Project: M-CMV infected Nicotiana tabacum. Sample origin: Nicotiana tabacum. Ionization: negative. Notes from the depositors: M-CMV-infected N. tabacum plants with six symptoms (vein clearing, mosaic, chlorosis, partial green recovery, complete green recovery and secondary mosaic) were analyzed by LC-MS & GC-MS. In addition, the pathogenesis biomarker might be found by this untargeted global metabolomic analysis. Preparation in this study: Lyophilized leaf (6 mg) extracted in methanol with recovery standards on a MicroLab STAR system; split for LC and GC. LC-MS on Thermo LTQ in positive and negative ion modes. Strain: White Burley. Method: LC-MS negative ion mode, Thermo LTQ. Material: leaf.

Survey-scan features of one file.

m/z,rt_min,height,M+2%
523.3,3.23,1.2e3,-
533.2,3.23,1.0e3,-
444.3,3.23,2.6e3,-
477.3,3.23,1.9e3,-
416.3,3.23,1.4e3,-
573.3,3.23,1.3e3,-
333.2,3.23,1.1e3,-
486.4,3.23,1.0e3,-
359.3,3.24,2.9e3,-
598.1,3.24,2.8e3,-
294.3,3.24,2.6e3,-
571.3,3.24,1.9e3,-
315.2,3.25,3.9e3,-
348.8,3.25,3.2e3,-
720.5,3.25,1.9e3,-
597.2,3.25,1.0e3,-
595.4,3.25,1.0e3,-
456.3,3.26,1.9e3,-
935.2,3.26,1.6e3,-
615.4,3.26,1.5e3,-
496.4,3.26,1.2e3,-
206.3,3.26,1.2e3,-
447.2,3.26,1.2e3,-
585.0,3.27,4.7e3,13
387.2,3.27,3.9e3,-
111.0,3.27,2.0e3,-
596.4,3.27,1.5e3,-
731.2,3.28,6.7e3,-
290.9,3.28,1.6e3,-
347.1,3.28,1.4e3,-
503.2,3.28,1.0e3,-
601.1,3.28,1.0e3,-
555.4,3.28,9.9e2,-
481.2,3.28,5.5e3,22
178.4,3.28,4.7e3,-
759.9,3.28,3.6e3,23
312.2,3.28,2.5e3,-
364.4,3.28,1.0e3,-
385.3,3.28,1.0e3,-
343.3,3.29,3.0e3,-
435.3,3.29,1.5e3,-
339.3,3.29,1.5e3,-
730.4,3.29,1.3e3,-
478.4,3.29,1.1e3,-
907.2,3.30,4.0e3,17
577.5,3.30,2.6e3,-
643.2,3.30,2.5e3,-
174.1,3.30,1.5e3,-
663.4,3.30,1.3e3,-
475.2,3.31,3.3e3,-
527.3,3.31,2.4e3,-
353.2,3.31,1.7e3,-
563.5,3.31,1.6e3,-
96.1,3.31,1.3e3,-
399.3,3.31,1.0e3,-
521.1,3.32,6.8e3,-
381.3,3.32,3.2e3,-
631.0,3.32,1.7e3,-
259.1,3.32,1.2e3,-
293.1,3.32,1.1e3,-
417.3,3.32,8.9e3,-
317.2,3.32,3.1e3,-
805.3,3.32,2.2e3,-
645.2,3.32,1.2e3,-
837.4,3.33,4.3e3,-
429.2,3.33,3.4e3,-
470.3,3.33,2.3e3,-
559.4,3.33,2.1e3,-
330.2,3.33,1.6e3,-
401.3,3.33,1.3e3,-
540.3,3.33,1.0e3,-
647.1,3.34,5.9e3,17
323.2,3.34,2.7e3,-
804.3,3.34,1.2e3,-
481.2,3.35,7.0e3,-
328.2,3.35,2.4e3,-
717.3,3.35,1.5e3,-
320.3,3.35,1.2e3,-
693.2,3.35,1.0e3,-
334.3,3.36,4.1e3,-
698.3,3.36,2.4e3,-
415.3,3.36,2.0e3,-
580.4,3.36,1.5e3,-
525.3,3.37,3.3e3,-
331.0,3.37,2.6e3,-
178.2,3.37,1.5e3,-
368.3,3.37,1.2e3,-
322.2,3.37,1.1e3,-
441.3,3.37,1.1e3,-
208.1,3.37,4.8e3,-
249.2,3.37,4.4e3,-
263.2,3.37,2.7e3,-
111.1,3.37,2.1e3,-
485.1,3.37,2.0e3,-
614.4,3.37,1.4e3,-
534.5,3.37,1.0e3,-
315.3,3.38,2.1e3,-
851.3,3.38,1.6e3,-
170.1,3.39,3.2e3,-
197.0,3.39,2.8e3,-
